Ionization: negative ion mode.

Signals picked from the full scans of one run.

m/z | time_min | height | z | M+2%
201.893 | 13.74 | 1.1e1 | - | -
168.990 | 13.74 | 3.0e0 | - | -
174.862 | 13.76 | 1.0e1 | - | -
102.939 | 13.76 | 9.7e0 | - | -
158.891 | 13.77 | 1.1e1 | - | -
154.946 | 13.77 | 7.1e0 | - | -
156.894 | 13.79 | 1.8e1 | - | -
713.166 | 13.82 | 1.1e1 | - | -
112.985 | 13.84 | 1.4e1 | - | -
826.556 | 13.86 | 1.8e1 | - | -
158.895 | 13.86 | 1.4e1 | - | -
167.878 | 13.86 | 7.1e0 | - | -
718.437 | 13.86 | 6.1e0 | - | -
118.928 | 13.87 | 1.3e1 | - | -
344.861 | 13.87 | 7.1e0 | - | -
801.561 | 13.91 | 1.8e1 | - | -
198.900 | 13.91 | 8.6e0 | - | -
101.968 | 13.91 | 5.7e0 | - | -
102.932 | 13.91 | 4.1e0 | - | -
145.976 | 13.94 | 9.1e0 | - | -
114.937 | 13.94 | 6.9e0 | - | -
104.932 | 13.94 | 4.1e0 | - | -
101.939 | 13.96 | 5.1e0 | - | -
140.897 | 13.99 | 9.1e0 | - | -
728.510 | 13.99 | 7.1e0 | - | -
174.865 | 14.01 | 1.4e1 | - | -
143.901 | 14.01 | 1.0e1 | - | -
161.898 | 14.03 | 1.3e1 | - | -
159.893 | 14.04 | 1.8e1 | - | -
826.553 | 14.04 | 1.8e1 | - | -
137.012 | 14.04 | 7.7e0 | - | -
201.900 | 14.06 | 6.5e0 | - | -
156.897 | 14.08 | 1.3e1 | - | -
148.898 | 14.08 | 8.1e0 | - | -
114.934 | 14.11 | 7.1e0 | - | -
144.885 | 14.13 | 1.4e1 | - | -
146.896 | 14.13 | 1.1e1 | - | -
143.895 | 14.13 | 7.1e0 | - | -
714.189 | 14.13 | 6.1e0 | - | -
164.898 | 14.15 | 1.1e1 | - | -
593.182 | 14.16 | 5.1e0 | - | -
241.863 | 14.16 | 4.1e0 | - | -
802.558 | 14.18 | 9.1e0 | - | -
101.968 | 14.18 | 6.1e0 | - | -
325.185 | 14.20 | 5.1e0 | - | -
801.536 | 14.22 | 1.8e1 | - | -
123.901 | 14.22 | 5.1e0 | - | -
146.923 | 14.22 | 5.1e0 | - | -
297.244 | 14.23 | 5.1e0 | - | -
158.895 | 14.25 | 1.6e1 | - | -
112.984 | 14.25 | 1.3e1 | - | -
242.862 | 14.25 | 1.2e1 | - | -
136.891 | 14.25 | 8.8e0 | - | -
198.893 | 14.27 | 9.6e0 | - | -
118.928 | 14.28 | 1.1e1 | - | -
102.936 | 14.28 | 8.1e0 | - | -
146.892 | 14.30 | 1.5e1 | - | -
174.861 | 14.30 | 1.2e1 | - | -
125.899 | 14.30 | 4.1e0 | - | -
176.856 | 14.32 | 1.7e1 | - | -
161.894 | 14.32 | 1.6e1 | - | -
114.938 | 14.33 | 1.1e1 | - | -
178.843 | 14.35 | 9.1e0 | - | -
140.905 | 14.37 | 7.9e0 | - | -
483.280 | 14.39 | 1.7e1 | - | -
145.974 | 14.39 | 5.1e0 | - | -
102.931 | 14.40 | 6.5e0 | - | -
127.931 | 14.40 | 3.0e0 | - | -
146.901 | 14.42 | 1.6e1 | - | -
925.248 | 14.44 | 1.6e1 | - | -
158.892 | 14.44 | 1.4e1 | - | -
714.180 | 14.44 | 7.8e0 | - | -
669.273 | 14.44 | 5.1e0 | - | -
148.900 | 14.45 | 6.1e0 | - | -
713.191 | 14.47 | 1.8e1 | - | -
164.895 | 14.47 | 1.7e1 | - | -
240.862 | 14.47 | 9.8e0 | - | -
829.555 | 14.47 | 5.1e0 | - | -
176.849 | 14.49 | 1.3e1 | - | -
817.512 | 14.49 | 5.1e0 | - | -
216.850 | 14.50 | 8.1e0 | - | -
113.928 | 14.52 | 1.2e1 | - | -
142.881 | 14.52 | 8.1e0 | - | -
244.871 | 14.52 | 8.1e0 | - | -
145.903 | 14.52 | 7.1e0 | - | -
694.441 | 14.54 | 1.3e1 | - | -
169.879 | 14.54 | 1.3e1 | - | -
199.850 | 14.54 | 7.7e0 | - | -
1001.282 | 14.54 | 6.1e0 | - | -
140.901 | 14.56 | 1.0e1 | - | -
167.873 | 14.56 | 4.1e0 | - | -
822.553 | 14.57 | 1.2e1 | - | -
201.888 | 14.59 | 6.1e0 | - | -
353.209 | 14.61 | 1.2e1 | - | -
828.573 | 14.61 | 9.1e0 | - | -
161.898 | 14.66 | 1.4e1 | - | -
715.194 | 14.67 | 8.9e0 | - | -
118.923 | 14.67 | 8.1e0 | - | -
145.973 | 14.67 | 4.1e0 | - | -
174.864 | 14.69 | 1.0e1 | - | -
714.170 | 14.69 | 8.1e0 | - | -
244.860 | 14.71 | 1.2e1 | - | -
199.846 | 14.71 | 8.1e0 | - | -
713.181 | 14.73 | 1.7e1 | - | -
101.934 | 14.73 | 8.2e0 | - | -
154.946 | 14.73 | 8.1e0 | - | -
200.857 | 14.74 | 1.0e1 | - | -
178.843 | 14.76 | 1.5e1 | - | -
695.434 | 14.76 | 6.1e0 | - | -
148.900 | 14.76 | 5.1e0 | - | -
827.575 | 14.78 | 1.8e1 | - | -
125.931 | 14.78 | 1.2e1 | - | -
136.895 | 14.79 | 1.5e1 | - | -
113.925 | 14.79 | 1.2e1 | - | -
122.972 | 14.81 | 1.3e1 | - | -
279.234 | 14.81 | 1.2e1 | - | -
829.576 | 14.83 | 1.1e1 | - | -
140.900 | 14.83 | 1.0e1 | - | -
180.848 | 14.84 | 1.3e1 | - | -
216.856 | 14.86 | 1.1e1 | - | -
158.939 | 14.86 | 9.1e0 | - | -
118.927 | 14.86 | 9.1e0 | - | -
171.877 | 14.88 | 9.6e0 | - | -
172.956 | 14.88 | 5.1e0 | - | -
199.851 | 14.90 | 1.4e1 | - | -
160.937 | 14.91 | 1.3e1 | - | -
712.476 | 14.93 | 1.9e1 | - | -
325.189 | 14.93 | 1.5e1 | - | -
167.875 | 14.93 | 1.1e1 | - | -
102.936 | 14.93 | 7.1e0 | - | -
259.822 | 14.95 | 1.2e1 | - | -
174.862 | 14.95 | 1.0e1 | - | -
140.898 | 14.96 | 1.2e1 | - | -
234.879 | 14.96 | 8.2e0 | - | -
729.493 | 14.96 | 8.1e0 | - | -
208.832 | 14.96 | 6.1e0 | - | -
154.947 | 14.98 | 1.0e1 | - | -
264.831 | 14.98 | 8.5e0 | - | -
486.292 | 14.98 | 7.8e0 | - | -
198.900 | 15.00 | 1.4e1 | - | -
927.270 | 15.00 | 6.1e0 | - | -
148.901 | 15.01 | 1.6e1 | - | -
718.435 | 15.01 | 1.0e1 | - | -
144.926 | 15.01 | 8.8e0 | - | -
276.786 | 15.01 | 7.1e0 | - | -
122.966 | 15.01 | 6.1e0 | - | -
242.873 | 15.03 | 1.3e1 | - | -
759.469 | 15.03 | 9.1e0 | - | -
261.822 | 15.05 | 1.3e1 | - | -
320.758 | 15.05 | 8.7e0 | - | -
180.941 | 15.05 | 7.1e0 | - | -
854.549 | 15.05 | 5.1e0 | - | -
174.863 | 15.07 | 1.4e1 | - | -
118.927 | 15.13 | 1.5e1 | - | -
236.874 | 15.13 | 9.1e0 | - | -
951.444 | 15.13 | 4.1e0 | - | -
136.889 | 15.15 | 1.2e1 | - | -
634.407 | 15.17 | 9.1e0 | - | -
125.904 | 15.17 | 8.5e0 | - | -
169.878 | 15.22 | 1.7e1 | - | -
293.184 | 15.22 | 1.5e1 | - | -
125.932 | 15.22 | 1.1e1 | - | -
487.294 | 15.22 | 5.1e0 | - | -
167.877 | 15.24 | 1.6e1 | - | -
242.817 | 15.24 | 1.0e1 | - | -
822.553 | 15.24 | 7.1e0 | - | -
875.510 | 15.25 | 1.3e1 | - | -
264.823 | 15.25 | 1.0e1 | - | -
476.162 | 15.27 | 1.0e1 | - | -
258.811 | 15.30 | 1.1e1 | - | -
136.893 | 15.30 | 1.1e1 | - | -
729.483 | 15.30 | 7.4e0 | - | -
471.160 | 15.30 | 6.1e0 | - | -
243.815 | 15.32 | 9.1e0 | - | -
140.902 | 15.37 | 1.5e1 | - | -
237.870 | 15.37 | 1.1e1 | - | -
806.199 | 15.37 | 7.6e0 | - | -
167.882 | 15.39 | 1.3e1 | - | -
735.452 | 15.39 | 5.1e0 | - | -
827.556 | 15.42 | 1.3e1 | - | -
101.933 | 15.42 | 1.1e1 | - | -
188.884 | 15.42 | 9.7e0 | - | -
125.899 | 15.42 | 9.2e0 | - | -
176.848 | 15.44 | 1.7e1 | - | -
811.203 | 15.44 | 8.1e0 | - | -
785.534 | 15.44 | 5.7e0 | - | -
718.420 | 15.46 | 1.4e1 | - | -
118.929 | 15.46 | 1.1e1 | - | -
817.549 | 15.46 | 9.1e0 | - | -
634.424 | 15.46 | 7.1e0 | - | -
145.900 | 15.47 | 1.5e1 | - | -
136.893 | 15.47 | 1.0e1 | - | -
198.895 | 15.47 | 6.1e0 | - | -
264.822 | 15.47 | 6.1e0 | - | -
102.934 | 15.49 | 8.1e0 | - | -
806.511 | 15.49 | 7.1e0 | - | -
201.856 | 15.49 | 7.1e0 | - | -
258.815 | 15.51 | 1.5e1 | - | -
234.877 | 15.52 | 1.1e1 | - | -
819.552 | 15.52 | 7.1e0 | - | -
123.903 | 15.54 | 1.7e1 | - | -
260.818 | 15.54 | 1.5e1 | - | -
299.787 | 15.54 | 6.1e0 | - | -
789.201 | 15.58 | 1.2e1 | - | -
715.505 | 15.58 | 9.1e0 | - | -
123.903 | 15.59 | 1.8e1 | - | -
293.180 | 15.59 | 1.0e1 | - | -
188.889 | 15.59 | 1.0e1 | - | -
132.869 | 15.59 | 5.1e0 | - | -
696.503 | 15.61 | 7.1e0 | - | -
720.449 | 15.64 | 1.5e1 | - | -
743.552 | 15.68 | 1.4e1 | - | -
634.400 | 15.69 | 7.8e0 | - | -
927.239 | 15.71 | 1.4e1 | - | -
599.377 | 15.71 | 1.1e1 | - | -
187.896 | 15.71 | 8.1e0 | - | -
477.156 | 15.73 | 1.0e1 | - | -
696.440 | 15.75 | 7.1e0 | - | -
356.167 | 15.75 | 6.1e0 | - | -
902.484 | 15.76 | 1.5e1 | - | -
789.229 | 15.76 | 1.3e1 | - | -
148.901 | 15.76 | 1.3e1 | - | -
806.407 | 15.76 | 1.0e1 | - | -
142.885 | 15.78 | 1.8e1 | - | -
167.877 | 15.78 | 1.3e1 | - | -
125.902 | 15.80 | 1.5e1 | - | -
260.818 | 15.80 | 1.3e1 | - | -
169.989 | 15.80 | 5.1e0 | - | -
180.838 | 15.81 | 1.4e1 | - | -
182.988 | 15.81 | 1.2e1 | - | -
457.308 | 15.81 | 7.1e0 | - | -
234.869 | 15.81 | 6.1e0 | - | -
113.927 | 15.83 | 1.7e1 | - | -
259.821 | 15.83 | 1.0e1 | - | -
653.277 | 15.83 | 8.1e0 | - | -
219.984 | 15.83 | 8.1e0 | - | -
664.426 | 15.85 | 8.1e0 | - | -
100.968 | 15.86 | 1.3e1 | - | -
234.821 | 15.86 | 1.2e1 | - | -
246.823 | 15.88 | 7.1e0 | - | -
169.882 | 15.90 | 1.4e1 | - | -
140.898 | 15.90 | 1.1e1 | - | -
735.456 | 15.90 | 6.1e0 | - | -
902.484 | 15.93 | 1.1e1 | - | -
201.852 | 15.93 | 8.8e0 | - | -
240.866 | 15.95 | 1.0e1 | - | -
805.196 | 15.95 | 8.1e0 | - | -
594.167 | 15.95 | 6.1e0 | - | -
182.993 | 15.97 | 1.1e1 | - | -
800.536 | 15.97 | 7.7e0 | - | -
258.812 | 15.97 | 6.8e0 | - | -
875.496 | 15.98 | 9.1e0 | - | -
132.927 | 15.98 | 9.1e0 | - | -
144.922 | 16.02 | 1.0e1 | - | -
221.807 | 16.02 | 5.1e0 | - | -
718.438 | 16.03 | 1.2e1 | - | -
246.821 | 16.03 | 7.1e0 | - | -
145.900 | 16.05 | 1.0e1 | - | -
293.179 | 16.09 | 1.1e1 | - | -
201.856 | 16.10 | 1.4e1 | - | -
136.892 | 16.10 | 9.8e0 | - | -
132.922 | 16.10 | 8.8e0 | - | -
172.884 | 16.10 | 3.0e0 | - | -
167.877 | 16.12 | 1.3e1 | - | -
130.995 | 16.12 | 3.0e0 | - | -
142.891 | 16.14 | 1.6e1 | - | -
187.891 | 16.14 | 6.1e0 | - | -
219.981 | 16.15 | 1.1e1 | - | -
125.899 | 16.15 | 8.1e0 | - | -
114.933 | 16.17 | 8.1e0 | - | -
242.876 | 16.17 | 6.1e0 | - | -
653.283 | 16.17 | 6.1e0 | - | -
243.825 | 16.19 | 1.0e1 | - | -
283.786 | 16.19 | 9.1e0 | - | -
100.969 | 16.19 | 8.1e0 | - | -
123.904 | 16.20 | 1.2e1 | - | -
118.927 | 16.22 | 1.7e1 | - | -
220.827 | 16.22 | 1.2e1 | - | -
236.818 | 16.22 | 1.1e1 | - | -
245.818 | 16.22 | 1.0e1 | - | -
125.930 | 16.22 | 7.1e0 | - | -
134.863 | 16.24 | 1.0e1 | - | -
267.788 | 16.27 | 5.1e0 | - | -
694.433 | 16.29 | 1.6e1 | - | -
146.895 | 16.29 | 1.2e1 | - | -
242.819 | 16.29 | 6.1e0 | - | -
190.892 | 16.29 | 3.0e0 | - | -
593.157 | 16.31 | 9.1e0 | - | -
189.888 | 16.31 | 6.1e0 | - | -
425.370 | 16.32 | 1.6e1 | - | -
283.781 | 16.32 | 1.3e1 | - | -
134.867 | 16.32 | 7.1e0 | - | -
714.211 | 16.34 | 1.4e1 | - | -
789.207 | 16.34 | 7.1e0 | - | -
791.229 | 16.34 | 5.1e0 | - | -
326.194 | 16.36 | 8.1e0 | - | -
169.881 | 16.37 | 1.4e1 | - | -
216.852 | 16.37 | 1.4e1 | - | -
102.937 | 16.39 | 8.7e0 | - | -
299.780 | 16.41 | 1.2e1 | - | -
668.534 | 16.41 | 6.1e0 | - | -
123.902 | 16.41 | 6.1e0 | - | -
400.710 | 16.43 | 6.1e0 | - | -
368.961 | 16.43 | 4.1e0 | - | -
790.220 | 16.44 | 9.1e0 | - | -
667.520 | 16.44 | 8.7e0 | - | -
158.895 | 16.48 | 1.4e1 | - | -
102.932 | 16.48 | 9.2e0 | - | -
381.716 | 16.49 | 1.4e1 | - | -
132.923 | 16.53 | 1.4e1 | - | -
118.929 | 16.53 | 1.2e1 | - | -
183.859 | 16.53 | 7.1e0 | - | -
218.828 | 16.54 | 9.1e0 | - | -
653.248 | 16.54 | 7.1e0 | - | -
142.880 | 16.58 | 1.1e1 | - | -
236.817 | 16.58 | 1.1e1 | - | -
197.856 | 16.58 | 9.1e0 | - | -
805.206 | 16.58 | 8.1e0 | - | -
156.894 | 16.60 | 1.4e1 | - | -
102.937 | 16.60 | 9.1e0 | - | -
517.128 | 16.60 | 8.1e0 | - | -
185.860 | 16.60 | 6.1e0 | - | -
118.927 | 16.61 | 1.3e1 | - | -
132.928 | 16.61 | 7.1e0 | - | -
167.878 | 16.63 | 9.1e0 | - | -
385.709 | 16.65 | 1.4e1 | - | -
383.349 | 16.65 | 5.1e0 | - | -
278.993 | 16.66 | 1.0e1 | - | -
219.983 | 16.68 | 1.3e1 | - | -
202.856 | 16.68 | 1.1e1 | - | -
245.815 | 16.68 | 7.2e0 | - | -
178.845 | 16.70 | 1.8e1 | - | -
397.233 | 16.73 | 1.5e1 | - | -
190.892 | 16.73 | 5.1e0 | - | -
146.899 | 16.77 | 1.1e1 | - | -
309.178 | 16.77 | 5.1e0 | - | -
164.898 | 16.80 | 9.1e0 | - | -
1003.238 | 16.82 | 5.1e0 | - | -
593.145 | 16.83 | 9.1e0 | - | -
299.784 | 16.83 | 9.1e0 | - | -
278.988 | 16.83 | 8.5e0 | - | -
501.135 | 16.83 | 7.1e0 | - | -
197.855 | 16.83 | 5.1e0 | - | -
283.778 | 16.85 | 1.0e1 | - | -
102.937 | 16.85 | 8.1e0 | - | -
146.878 | 16.85 | 5.1e0 | - | -
639.478 | 16.87 | 8.6e0 | - | -
135.904 | 16.90 | 7.8e0 | - | -
339.199 | 16.90 | 7.1e0 | - | -
517.118 | 16.90 | 4.1e0 | - | -
216.857 | 16.94 | 1.7e1 | - | -
593.172 | 16.94 | 8.1e0 | - | -
132.927 | 16.95 | 5.4e0 | - | -
123.905 | 16.97 | 6.1e0 | - | -
102.932 | 16.99 | 5.1e0 | - | -
159.891 | 17.00 | 1.0e1 | - | -
167.880 | 17.02 | 1.6e1 | - | -
169.987 | 17.04 | 1.0e1 | - | -
299.774 | 17.05 | 9.1e0 | - | -
286.997 | 17.05 | 6.0e0 | - | -
741.189 | 17.05 | 5.1e0 | - | -
981.578 | 17.07 | 1.8e1 | - | -
132.924 | 17.07 | 1.2e1 | - | -
234.823 | 17.09 | 1.2e1 | - | -
164.902 | 17.09 | 8.1e0 | - | -
381.724 | 17.09 | 4.1e0 | - | -
144.924 | 17.11 | 1.4e1 | - | -
125.928 | 17.11 | 1.1e1 | - | -
198.864 | 17.11 | 9.8e0 | - | -
875.458 | 17.12 | 1.3e1 | - | -
182.869 | 17.12 | 6.1e0 | - | -
320.722 | 17.12 | 5.1e0 | - | -
219.986 | 17.16 | 1.8e1 | - | -
159.894 | 17.16 | 1.1e1 | - | -
180.838 | 17.16 | 1.1e1 | - | -
486.291 | 17.16 | 1.0e1 | - | -
935.568 | 17.16 | 5.1e0 | - | -
955.504 | 17.16 | 5.1e0 | - | -
691.534 | 17.17 | 1.3e1 | - | -
114.936 | 17.17 | 8.1e0 | - | -
714.180 | 17.19 | 1.8e1 | - | -
202.856 | 17.19 | 1.2e1 | - | -
869.487 | 17.19 | 1.0e1 | - | -
716.185 | 17.21 | 4.1e0 | - | -
789.212 | 17.24 | 8.1e0 | - | -
654.511 | 17.26 | 4.1e0 | - | -
171.873 | 17.28 | 6.1e0 | - | -
757.176 | 17.28 | 3.0e0 | - | -
927.243 | 17.29 | 1.5e1 | - | -
160.890 | 17.29 | 1.5e1 | - | -
425.096 | 17.29 | 1.0e1 | - | -
125.930 | 17.31 | 5.7e0 | - | -
368.982 | 17.33 | 5.1e0 | - | -
169.876 | 17.36 | 1.8e1 | - | -
118.926 | 17.36 | 1.1e1 | - | -
144.928 | 17.36 | 8.1e0 | - | -
160.896 | 17.39 | 1.0e1 | - | -
197.852 | 17.39 | 6.1e0 | - | -
309.173 | 17.39 | 4.1e0 | - | -
169.988 | 17.41 | 1.4e1 | - | -
